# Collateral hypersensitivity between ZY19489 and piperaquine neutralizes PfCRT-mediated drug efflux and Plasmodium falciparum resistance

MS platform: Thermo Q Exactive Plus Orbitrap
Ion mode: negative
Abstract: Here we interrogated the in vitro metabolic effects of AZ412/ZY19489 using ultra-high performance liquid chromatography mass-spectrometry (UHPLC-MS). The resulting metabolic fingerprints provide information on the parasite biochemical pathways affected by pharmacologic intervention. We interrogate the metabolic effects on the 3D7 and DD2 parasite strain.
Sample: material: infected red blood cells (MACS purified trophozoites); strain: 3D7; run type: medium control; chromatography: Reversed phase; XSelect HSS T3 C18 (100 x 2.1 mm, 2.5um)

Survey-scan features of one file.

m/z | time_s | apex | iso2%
375.243 | 1199 | 2.0e5 | -
362.246 | 1199 | 6.1e4 | -
403.274 | 1200 | 4.9e5 | -
295.203 | 1200 | 2.4e5 | -
358.317 | 1200 | 7.2e4 | -
422.340 | 1200 | 6.9e4 | -
302.198 | 1200 | 6.5e4 | -
359.256 | 1201 | 4.1e5 | 24
405.271 | 1201 | 1.5e5 | -
295.240 | 1201 | 1.3e5 | -
497.397 | 1201 | 9.9e4 | -
432.253 | 1201 | 9.1e4 | -
426.324 | 1201 | 8.8e4 | -
286.203 | 1201 | 6.1e4 | -
427.319 | 1201 | 5.9e5 | -
355.261 | 1201 | 4.1e5 | -
370.261 | 1201 | 2.6e5 | -
385.308 | 1201 | 1.8e5 | -
403.261 | 1201 | 1.2e5 | -
310.240 | 1201 | 7.4e4 | -
327.219 | 1201 | 6.9e4 | -
307.204 | 1201 | 6.4e4 | -
359.212 | 1202 | 4.6e5 | 32
314.271 | 1202 | 1.1e5 | -
386.292 | 1202 | 9.3e4 | -
464.322 | 1202 | 8.5e4 | -
367.213 | 1202 | 7.9e4 | -
332.260 | 1202 | 6.7e4 | -
377.240 | 1202 | 6.4e4 | -
483.309 | 1202 | 6.1e4 | -
323.235 | 1202 | 7.6e5 | -
383.256 | 1202 | 6.8e5 | 8
291.161 | 1202 | 3.5e5 | -
283.240 | 1202 | 2.8e5 | -
424.345 | 1202 | 2.7e5 | -
391.262 | 1202 | 1.5e5 | -
411.360 | 1202 | 1.1e5 | -
356.281 | 1202 | 9.0e4 | -
345.219 | 1202 | 7.0e4 | -
380.329 | 1202 | 6.4e4 | -
